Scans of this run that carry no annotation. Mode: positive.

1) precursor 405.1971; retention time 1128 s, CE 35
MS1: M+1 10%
170.9743	148
198.8958	38
217.0942	356
235.0636	604
300.1533	550
387.2043	999

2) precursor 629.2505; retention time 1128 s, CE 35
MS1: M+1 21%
243.0742	36
261.0675	92
354.1714	84
355.1490	36
369.2042	208
371.3492	33
372.2715	151
389.3057	90
455.2950	48
466.2305	34
483.2372	450
484.2236	324
501.2827	100
594.1979	356
595.3135	66
611.4929	959
612.3760	999

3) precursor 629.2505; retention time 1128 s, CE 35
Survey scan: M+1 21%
261.1946	69
354.1729	40
369.1676	116
372.2168	89
389.3448	58
455.2088	47
483.2172	338
484.2217	265
485.2115	41
501.2291	54
594.2178	176
595.2684	89
611.3223	486
612.2375	999
613.3026	174

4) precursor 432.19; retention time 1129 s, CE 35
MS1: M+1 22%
135.9789	44
165.0444	148
182.0496	999
383.4111	34
387.9525	64
426.0829	61

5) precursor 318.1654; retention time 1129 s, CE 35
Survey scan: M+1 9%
129.9300	95
143.1078	104
147.9322	999
171.0090	668
300.2054	55

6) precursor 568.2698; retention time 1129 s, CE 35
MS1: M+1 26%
318.2170	225
340.0544	72
356.9257	86
376.0461	550
443.3078	151
452.0828	205
462.2482	91
501.9102	58
514.2333	102
518.5374	84
524.1461	196
529.3032	80
541.9517	76
549.8269	270
550.7037	106
555.7161	64
559.0553	999
560.1550	147

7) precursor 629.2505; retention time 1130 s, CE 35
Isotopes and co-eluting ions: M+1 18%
261.1426	71
354.1884	41
369.1564	143
370.1566	32
372.2249	112
389.2106	74
455.2030	43
483.2303	339
484.1527	320
485.2510	61
501.2401	67
594.2029	247
595.2328	118
611.5007	759
612.3170	999
613.3317	265

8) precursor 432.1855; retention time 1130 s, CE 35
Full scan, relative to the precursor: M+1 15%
136.0136	57
146.9474	31
164.9460	142
181.9842	999
400.3323	62

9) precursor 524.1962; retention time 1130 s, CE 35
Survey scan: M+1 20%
162.8977	84
165.0050	170
182.0625	999
324.9351	269
342.9455	92
450.5462	43
470.8958	62
505.9728	47
514.8741	116

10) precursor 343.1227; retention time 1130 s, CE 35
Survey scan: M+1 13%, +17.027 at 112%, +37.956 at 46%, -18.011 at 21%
162.9143	110
169.0086	70
203.0954	38
213.0112	52
238.9356	52
240.1400	38
244.3093	152
255.1792	86
280.2310	59
302.1637	36
309.0618	41
320.1216	56
324.8816	999
326.1270	227
332.2825	120
333.3726	60
334.3430	864
336.7207	73

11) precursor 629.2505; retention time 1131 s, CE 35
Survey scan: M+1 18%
245.9634	37
369.2585	31
370.0953	44
373.4061	43
391.1437	50
460.1322	31
483.2909	41
484.1744	118
485.1390	214
486.2114	194
502.2500	67
503.2060	41
578.5005	51
595.2103	35
596.1996	224
597.2151	32
613.2074	715
614.3221	999

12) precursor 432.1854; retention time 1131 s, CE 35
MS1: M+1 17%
135.9928	37
164.9618	159
182.0347	999

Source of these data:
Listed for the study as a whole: food metagenome, blank sample
Instrument: LTQ-FT (Thermo Fisher Scientific)
Sample: organism: food metagenome; food: Yogurt
Study: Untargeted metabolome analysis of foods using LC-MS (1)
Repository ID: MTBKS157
